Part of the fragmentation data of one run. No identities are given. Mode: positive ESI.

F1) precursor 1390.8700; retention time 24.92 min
1115.7317	100
914.5878	67
714.5680	65
915.5667	59
715.4940	47
713.4116	43
514.4122	39
513.3740	38
1114.7913	27
313.2253	23

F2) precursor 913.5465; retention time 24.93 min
513.3830	100
313.2108	75
713.4882	61
401.2025	29
455.2646	29
655.3872	28
601.3445	26
255.1352	24
653.6287	18
639.4609	15

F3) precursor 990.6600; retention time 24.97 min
715.4966	100
514.3713	75
714.4996	62
515.3693	60
313.2146	60
314.2083	50
513.3669	48
315.2046	18
713.4912	17
843.5477	13

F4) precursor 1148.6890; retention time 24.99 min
1113.7017	100
713.4846	35
873.4866	31
913.6587	29
513.3128	24
673.4823	19
801.5154	17
473.2515	14
313.2842	12
601.4024	10

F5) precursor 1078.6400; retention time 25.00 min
915.6932	100
1043.6803	85
803.5582	55
715.4961	49
514.4446	48
603.3615	37
515.4075	35
714.5104	34
602.4235	31
313.2420	29

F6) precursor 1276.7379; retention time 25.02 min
913.7368	100
1113.8064	99
601.4069	84
713.5770	77
801.5207	69
513.3630	67
1001.6685	65
1241.7892	65
401.2282	58
929.5282	40

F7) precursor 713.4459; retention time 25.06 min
313.2076	100
513.3403	73
601.3400	28
401.2202	27
455.2581	27
255.1187	23
201.0625	12
641.4095	7
183.0284	7
529.2607	5

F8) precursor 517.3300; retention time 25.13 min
405.2092	100
404.2063	56
461.2724	36
348.1439	16
349.1461	14
460.2695	9
403.2030	8
347.1393	5
517.3362	5

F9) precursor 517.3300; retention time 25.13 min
460.3188	100
461.2586	94
459.3456	14
404.2215	8
405.2227	6

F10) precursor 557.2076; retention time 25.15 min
540.1241	100
183.0894	15
339.9651	11

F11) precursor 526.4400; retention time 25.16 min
526.4376	100
507.4235	49
271.2824	26
270.2789	22
195.1379	13
508.4266	12
196.1412	8
282.1779	4
281.1740	4
272.2862	3

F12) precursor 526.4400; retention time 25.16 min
507.4963	100
508.4921	28
271.2975	21
270.2814	18

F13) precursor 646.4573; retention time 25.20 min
629.4910	100
628.6440	88
132.0518	64
367.3319	61
611.4587	51
590.3978	38
399.2938	33
637.7560	30
381.3126	22
554.7098	21

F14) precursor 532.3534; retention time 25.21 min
476.2996	100
475.2878	40
514.4294	28
515.3439	22
474.3297	16
513.4008	9
420.2894	8
497.3631	5
486.3890	4

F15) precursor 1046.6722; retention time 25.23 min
1028.6597	100
286.2689	84
1029.8225	33
910.7067	23
1010.8596	15
861.5430	12
1018.4355	11
1011.7822	11
984.8026	11
899.5434	10

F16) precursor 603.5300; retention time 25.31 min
346.2861	100
345.2732	58
239.1972	25
347.2871	25
265.2290	23
290.2445	23
289.2243	22
163.0914	19
240.2077	18
271.2069	18

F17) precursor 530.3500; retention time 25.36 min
418.2210	100
122.0711	43
474.2810	29
417.2196	26
362.1584	21
211.0509	16
270.2792	14
300.9064	13
268.1185	12
271.2812	11

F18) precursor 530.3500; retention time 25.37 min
513.3347	100
474.3066	63
473.2833	55
512.4094	18
475.2954	8
511.4278	7
389.2722	7
409.3397	6
408.3461	5
270.3312	4

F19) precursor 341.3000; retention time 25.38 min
285.2397	100
267.2289	51
97.0940	23
95.0796	21
109.0798	18
81.0904	17
266.2267	16
123.0675	16
137.0782	13
111.0885	12

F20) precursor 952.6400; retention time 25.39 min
823.5549	100
767.4760	81
766.4954	42
822.6475	40
805.6216	34
711.4575	21
917.6539	16
710.4450	16
749.4656	14
879.6484	14

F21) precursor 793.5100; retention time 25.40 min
793.5070	100
481.2760	15
184.0732	11
535.3240	9
482.2794	3
536.3275	3
681.3895	2
185.0768	2
639.7374	1
281.1724	1

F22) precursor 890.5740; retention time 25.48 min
872.6421	100
705.5200	16
890.5807	15
873.6827	14
834.6472	13
630.6387	12
548.6100	12
855.6485	11
854.6923	11
631.6518	9

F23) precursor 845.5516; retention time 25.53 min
184.0732	100
283.0188	25
269.2262	23
287.2389	15
185.0777	10
585.5260	9
504.2882	7
261.0372	7
264.2668	6
109.0285	6

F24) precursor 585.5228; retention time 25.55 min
269.2019	100
297.1409	34
203.1313	30
281.2235	26
287.2163	23
298.1620	21
299.2393	16
353.2916	14
271.1945	14
171.0653	10

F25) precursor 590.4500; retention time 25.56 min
573.3966	100
314.2512	26
315.2368	21
313.2454	15

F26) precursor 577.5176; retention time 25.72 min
577.5228	100
265.2082	94
239.1883	51
321.2493	36
247.1938	22
503.4830	18
151.0686	7
135.0516	7
149.0642	6
165.0951	6

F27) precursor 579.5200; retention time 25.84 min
266.2323	100
265.2227	84
240.1994	53
239.2093	51
322.2753	33
267.2410	33
248.2262	22
505.5363	20
504.5531	18
321.2693	18

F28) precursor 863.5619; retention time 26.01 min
184.0730	100
103.0390	20
185.0774	12
788.8921	9
682.5877	9
779.6695	8
296.2337	7
229.2758	7
284.3215	7
292.2319	7

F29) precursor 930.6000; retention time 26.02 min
912.6633	100
913.7523	45
874.6600	27
577.3735	23
895.5012	22
227.1751	21
228.2103	16
655.4073	15
455.3430	15
870.9126	13

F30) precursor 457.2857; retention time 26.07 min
457.2899	100
401.2080	79
246.0485	74
352.1433	25
440.2180	24
439.2152	16
328.1474	14
272.0717	12
270.9866	11
327.1434	9

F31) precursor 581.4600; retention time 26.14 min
270.2787	100
581.4601	54
271.2820	48
563.4493	7
237.1118	5
337.2003	5
281.1378	5
562.4464	4

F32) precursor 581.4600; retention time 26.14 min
270.2533	100
271.2629	35
581.4655	32
563.4780	18
562.4847	18
525.3491	8
337.1809	7
371.0399	4

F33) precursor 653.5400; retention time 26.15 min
342.3052	100
341.3179	100
367.3029	23
368.2914	21
343.3029	21
371.2844	18
635.5625	17
171.0708	17
597.3766	16
159.0776	16

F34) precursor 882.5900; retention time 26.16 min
184.0731	100
227.2000	43
228.2035	24
283.0198	10
261.9001	6
617.3525	6
662.4766	5
161.8503	5
130.1436	5
778.3537	5

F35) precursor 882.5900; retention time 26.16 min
864.5247	100
227.2013	40
622.5592	35
865.7186	27
228.2120	26
283.0858	20
882.5999	16
846.6129	14
184.0608	10
623.6381	9

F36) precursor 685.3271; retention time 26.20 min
668.5124	100
667.6266	16
551.4866	11

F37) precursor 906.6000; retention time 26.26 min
889.6884	100
888.6526	98
877.6658	55
755.8126	49
721.5302	26
646.6422	20
227.1280	19
777.4510	18
759.3693	17
861.3521	17

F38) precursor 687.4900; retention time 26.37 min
228.1608	100
670.5404	94
229.1541	50
460.3212	28
459.3017	14
404.2484	14
403.2422	10
175.1138	9
193.1097	8
614.4711	7

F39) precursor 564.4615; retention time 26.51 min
270.2642	100
546.5030	50
321.2194	21

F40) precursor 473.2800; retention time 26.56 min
417.2181	100
361.1558	66
427.3177	17
305.0933	15
435.2810	10
373.2701	7
185.1534	7
211.0518	6
327.2288	5
298.3102	4

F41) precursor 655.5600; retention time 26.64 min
342.2982	100
370.2924	100
341.3018	96
369.3015	80
599.3794	45
201.1175	43
171.0891	43
267.2437	40
159.0832	39
213.1366	38

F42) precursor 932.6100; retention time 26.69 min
914.5573	100
932.6135	40
286.9823	36
627.5890	34
903.6939	24
915.6182	23
628.6165	22
897.0603	20
691.3467	20
288.1190	17

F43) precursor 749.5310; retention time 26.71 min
184.0043	100
731.5554	48
719.4417	35
564.5458	20
253.1223	14
661.5578	11
714.4821	11
660.5340	11
534.4070	11
713.5032	10

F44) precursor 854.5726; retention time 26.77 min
836.6683	100
544.3545	93
655.6090	68
837.5917	45
184.0298	36
259.1036	27
818.6552	24
835.9334	22
628.6472	20
669.6047	17

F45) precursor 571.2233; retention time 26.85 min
554.2334	100
197.1401	20
553.5799	16
340.0039	12
515.3364	8
562.9833	6

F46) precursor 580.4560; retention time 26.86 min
270.2584	100
562.4695	30
337.1671	8

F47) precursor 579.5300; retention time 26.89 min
270.2458	100
562.4811	38
266.2348	23
265.2097	18
561.3868	13
240.1988	12
487.3242	11
239.1713	10
337.1301	10
267.2415	10

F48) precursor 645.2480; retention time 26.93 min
212.1067	100
331.1438	54
489.2038	51
184.0731	48
458.1862	34
412.1651	30
332.1514	29
301.1332	24
488.1960	21
333.1589	19

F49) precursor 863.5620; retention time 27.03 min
678.5982	100
845.6709	65
603.5825	38
511.4108	31
510.4278	25
652.5579	22
677.7933	12
819.6683	12
649.5598	9
827.6685	9

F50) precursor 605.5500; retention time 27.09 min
605.5590	100
265.1993	69
342.2675	34
266.1966	28
267.2030	27
341.2704	24
321.2404	17
247.1865	15
531.5242	14
343.2939	14

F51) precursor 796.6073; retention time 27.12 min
227.1997	100
778.6149	17
611.6219	13
184.0672	9
583.5540	8
779.6522	6
359.3111	4

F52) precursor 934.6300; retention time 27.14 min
674.5620	100
916.6253	50
673.5156	19
282.9958	10
676.6902	9
905.6666	8
692.5239	8
749.5383	6
917.6917	6
899.6230	5

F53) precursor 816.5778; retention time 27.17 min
631.5779	100
798.6024	68
541.3835	46
183.9985	31
341.2479	25
799.6054	20
313.1936	18
513.3745	13
782.6156	11
629.5774	9

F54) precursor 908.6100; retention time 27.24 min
648.5231	100
890.6477	91
879.6611	66
650.5660	63
891.5485	32
626.5581	23
649.6245	22
282.9631	20
628.5732	20
873.4800	20

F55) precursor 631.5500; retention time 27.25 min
346.2548	100
345.2701	71
290.2223	25
289.2156	25
556.5529	24
267.2179	23
342.3036	19
163.0984	19
268.2218	19
271.2006	17

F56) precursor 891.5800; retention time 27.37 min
631.6025	100
873.6404	38
630.6060	26
629.6040	19
874.6359	11
862.6100	9
706.6620	5
345.3187	4
695.6850	4
346.2555	4

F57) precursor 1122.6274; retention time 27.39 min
857.4825	100
1105.6392	16
573.3100	16
989.5355	13
289.1052	12
759.4684	7
741.4596	7
909.5921	7
1007.5834	6

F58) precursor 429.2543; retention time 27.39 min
429.2544	100
373.1919	93
317.1296	30

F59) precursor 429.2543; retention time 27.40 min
373.1908	100
411.3345	11
341.0206	8

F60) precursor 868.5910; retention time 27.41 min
850.6218	100
683.6798	13
184.0284	13
851.7090	11
832.6069	11
508.4020	8
770.6451	5
628.5952	5
833.5972	5

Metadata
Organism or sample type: Homo sapiens
MS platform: LTQ Orbitrap Velos
Preparation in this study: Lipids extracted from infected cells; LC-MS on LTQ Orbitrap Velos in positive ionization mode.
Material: cells
Dose: MOI 5
Time: 48 h post-infection
Strain: 2B4
Method: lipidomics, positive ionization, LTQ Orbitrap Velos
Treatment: icSARS-CoV infection
Dataset: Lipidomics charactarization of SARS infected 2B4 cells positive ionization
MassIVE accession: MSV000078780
